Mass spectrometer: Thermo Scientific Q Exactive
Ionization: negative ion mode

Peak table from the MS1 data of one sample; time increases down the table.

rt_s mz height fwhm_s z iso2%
842 172.001 1.3e5 15 - -
842 299.002 1.2e5 20 - -
842 184.001 1.2e5 15 - -
842 268.947 1.1e5 12 - -
842 319.071 8.8e4 13 - -
842 314.896 8.6e4 10 - -
842 244.022 8.4e4 17 - -
842 468.781 8.1e4 8 - -
843 85.029 6.8e5 10 - -
843 202.012 6.3e5 17 1 11
843 110.985 6.0e5 18 - -
843 568.057 3.8e5 8 1 -
843 216.028 2.5e5 17 - -
843 111.008 2.5e5 12 - -
843 707.000 2.2e5 8 - -
843 132.946 2.1e5 12 - -
843 565.047 1.8e5 12 - -
843 430.844 1.7e5 8 - -
843 429.972 1.4e5 7 - -
843 171.102 1.4e5 30 - -
843 606.012 1.4e5 8 - -
843 543.933 1.3e5 7 - -
843 281.978 1.2e5 14 - -
843 567.053 1.1e5 10 - -
843 335.064 1.1e5 15 - -
843 198.061 1.1e5 20 - -
843 116.959 1.1e5 17 - -
843 116.035 9.7e4 35 - -
843 744.953 9.6e4 6 - -
843 301.947 9.5e4 12 - -
843 603.003 9.3e4 6 - -
845 142.975 7.4e5 15 - -
845 195.051 7.0e5 30 - -
845 89.024 6.8e5 28 - -
845 540.052 6.5e5 10 1 -
845 392.879 6.4e5 10 - -
845 408.911 6.1e5 10 1 31
845 450.921 5.0e5 8 - -
845 137.996 4.9e5 18 - -
845 392.017 3.9e5 8 - -
845 252.485 3.8e5 8 - -
845 212.957 3.8e5 15 - -
845 252.892 3.6e5 15 - -
845 96.991 3.6e5 14 - -
845 267.963 3.3e5 13 - -
845 120.012 3.0e5 22 - -
845 570.063 2.9e5 8 - -
845 452.900 2.5e5 10 - -
845 490.856 2.4e5 8 - -
845 236.861 2.4e5 20 - -
845 381.988 2.4e5 12 - -
845 93.046 2.3e5 23 - -
845 578.008 2.2e5 10 - -
845 505.978 1.9e5 8 - -
845 354.924 1.8e5 12 - -
845 444.032 1.8e5 10 - -
845 296.882 1.8e5 12 - -
845 350.869 1.7e5 12 - -
845 394.859 1.6e5 12 - -
845 394.877 1.6e5 10 - -
845 798.031 1.5e5 10 - -
845 143.970 1.4e5 13 - -
845 452.919 1.4e5 8 - -
845 160.949 1.4e5 22 - -
845 224.165 1.3e5 15 - -
845 159.965 1.3e5 18 - -
845 506.887 1.3e5 8 - -
845 160.968 1.2e5 17 - -
845 550.877 1.2e5 8 - -
845 230.007 1.2e5 18 - -
845 588.833 1.2e5 7 - -
845 300.049 1.2e5 10 - -
845 667.118 1.2e5 10 - -
845 304.553 1.1e5 7 - -
845 858.055 1.1e5 8 - -
845 442.010 1.1e5 7 - -
845 208.962 1.1e5 12 - -
845 365.939 1.0e5 12 - -
845 290.099 1.0e5 17 - -
845 169.985 9.9e4 20 - -
845 608.020 9.1e4 6 - -
845 492.836 8.0e4 8 - -
847 376.022 4.7e5 8 - -
847 371.538 4.0e5 13 - -
847 375.038 3.8e5 10 - -
847 174.016 3.3e5 15 - -
847 171.006 2.9e5 13 - -
847 256.947 2.3e5 12 - -
847 413.977 1.8e5 7 - -
847 192.957 1.7e5 22 - -
847 700.057 1.7e5 10 - -
847 180.077 1.5e5 27 - -
847 136.088 1.4e5 27 - -
847 334.838 1.2e5 15 - -
847 336.971 9.4e4 13 - -
847 118.926 9.0e4 29 - -
847 435.031 8.4e4 7 - -
849 323.028 4.6e5 15 - -
849 161.045 4.2e5 12 - -
849 78.959 3.8e5 12 - -
849 284.098 2.1e5 12 - -
849 337.054 1.8e5 10 - -
849 281.107 1.6e5 18 - -
849 277.033 1.4e5 8 - -
849 196.074 1.3e5 10 - -
849 252.039 1.1e5 24 - -
849 149.024 9.7e4 35 - -
849 135.023 8.2e4 22 - -
849 431.036 8.1e4 10 - -
849 375.010 8.0e4 10 - -
850 313.080 3.6e5 10 - -
850 298.114 1.2e5 10 - -
850 184.092 8.6e4 33 - -
852 292.020 6.0e5 8 - -
852 623.002 5.8e5 8 - -
852 402.994 4.5e5 12 1 -
852 579.026 3.5e5 8 1 -
852 582.036 3.0e5 8 1 -
852 287.099 2.6e5 10 - -
852 584.043 1.9e5 8 - -
852 660.958 1.9e5 7 - -
852 310.998 1.8e5 7 - -
852 616.982 1.3e5 7 - -
852 619.993 1.3e5 5 - -
852 288.083 1.2e5 10 - -
852 289.010 1.1e5 8 - -
852 160.892 1.0e5 23 - -
852 351.036 9.5e4 8 - -
852 290.515 9.0e4 7 - -
852 276.972 8.2e4 19 - -
852 156.895 7.9e4 20 - -
853 174.934 2.3e5 37 - -
853 162.893 1.3e5 25 - -
853 198.897 1.2e5 15 - -
853 511.146 1.2e5 10 - -
853 137.035 9.2e4 35 - -
853 159.893 8.4e4 22 - -
855 413.170 6.1e5 13 - -
855 98.972 5.2e5 15 - -
855 463.977 2.2e5 15 - -
855 451.126 1.2e5 12 - -
855 352.145 1.1e5 12 - -
855 500.992 9.7e4 12 - -
855 412.166 9.7e4 13 - -
857 353.149 6.8e5 12 - -
857 134.894 5.7e5 13 - -
857 463.036 3.8e5 13 1 15
857 535.083 1.6e5 20 2 -
857 610.089 1.3e5 7 - -
857 110.072 1.2e5 27 - -
857 508.218 1.1e5 10 - -
857 334.125 8.2e4 17 - -
857 652.170 8.0e4 8 - -
859 239.016 3.1e5 18 - -
859 466.106 2.6e5 10 - -
859 136.891 1.8e5 13 - -
859 725.011 8.8e4 8 - -
860 324.046 3.0e5 10 2 -
860 687.056 2.9e5 8 1 33
860 416.144 1.2e5 15 - -
860 485.663 8.8e4 8 - -
862 306.067 5.4e5 10 2 -
862 742.067 5.2e5 10 1 -
862 333.028 2.9e5 10 2 -
862 667.063 2.8e5 10 1 44
862 543.943 2.1e5 8 - -
862 279.021 1.4e5 10 - -
862 273.001 1.3e5 12 - -
862 168.043 9.4e4 12 - -
862 478.655 9.1e4 7 - -
862 554.122 8.9e4 10 - -
864 265.042 5.2e5 13 - -
864 289.115 3.6e5 10 - -
864 671.082 3.1e5 8 - -
864 278.929 1.3e5 5 - -
864 237.952 1.3e5 13 - -
864 334.026 1.1e5 12 - -
864 262.032 1.0e5 10 - -
865 99.926 7.3e5 27 - -
865 96.976 4.5e5 27 - -
865 96.969 3.4e5 27 - -
865 78.959 3.3e5 26 - -
865 263.475 2.6e5 10 2 -
865 587.978 2.1e5 10 1 -
865 293.486 1.7e5 11 - -
865 220.944 1.3e5 6 - -
865 336.971 8.4e4 11 - -
865 317.057 8.2e4 10 - -
865 311.097 8.2e4 8 - -
865 764.049 8.2e4 6 - -
865 259.022 8.1e4 10 - -
867 172.957 6.9e5 6 - -
867 114.934 5.9e5 8 - -
867 262.955 4.7e5 8 - -
867 159.939 4.2e5 27 - -
867 447.062 4.1e5 11 1 -
867 154.947 3.8e5 6 - -
867 118.927 3.1e5 7 - -
867 448.003 2.5e5 12 - -
867 328.058 2.4e5 9 - -
